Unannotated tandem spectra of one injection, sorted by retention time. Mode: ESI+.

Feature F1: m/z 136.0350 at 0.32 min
	76.9332   95
	84.9596   44
	94.9437   41
	97.0074   117
	99.0032   168
	111.0231   54
	113.0190   419
	117.9596   59
	122.0192   999
	136.0349   312

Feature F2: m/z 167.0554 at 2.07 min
	84.9598   999
	102.9702   169
	120.9811   75
	124.0868   60
	143.9968   49
	167.0552   75

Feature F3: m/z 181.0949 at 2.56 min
	98.9613   50
	113.9636   74
	116.9719   999
	139.9877   277
	148.9615   41
	175.0331   42
	181.0949   166

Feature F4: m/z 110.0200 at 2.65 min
	77.9989   129
	87.0041   999
	96.0093   105

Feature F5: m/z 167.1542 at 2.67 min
	117.9589   75
	124.0870   116
	150.0663   204
	153.1360   63
	167.1542   999

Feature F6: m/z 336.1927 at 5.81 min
	64.9778   690
	90.9768   51
	107.0604   91
	200.9524   141
	213.1131   29
	230.1395   33
	254.1399   57
	336.1931   999

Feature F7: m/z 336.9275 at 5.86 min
	64.9778   999
	200.9522   133

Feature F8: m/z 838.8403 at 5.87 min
	52.0491   44
	90.9767   457
	126.8774   59
	152.1128   60
	158.9642   493
	200.8142   53
	226.9516   999
	362.9247   132
	370.8002   69
	430.9158   110
	505.4950   64
	687.0288   74

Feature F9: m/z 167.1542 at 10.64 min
	116.9716   53
	117.9595   78
	124.0869   243
	125.0902   112
	127.9967   67
	150.0663   196
	167.1544   999

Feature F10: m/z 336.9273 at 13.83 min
	64.9778   999
	107.0603   40
	200.9524   145

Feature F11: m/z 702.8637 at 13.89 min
	90.9767   599
	158.9642   686
	226.9517   999
	362.9259   133

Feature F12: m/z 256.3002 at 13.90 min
	57.0704   25
	95.9346   29
	256.3000   999

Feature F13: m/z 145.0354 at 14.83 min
	84.9598   76
	97.0076   102
	121.9661   129
	122.0192   999

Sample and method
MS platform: Q Exactive
Study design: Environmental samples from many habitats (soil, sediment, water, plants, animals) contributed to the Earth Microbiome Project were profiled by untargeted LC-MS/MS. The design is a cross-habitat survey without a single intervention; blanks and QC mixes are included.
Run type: blank
Method: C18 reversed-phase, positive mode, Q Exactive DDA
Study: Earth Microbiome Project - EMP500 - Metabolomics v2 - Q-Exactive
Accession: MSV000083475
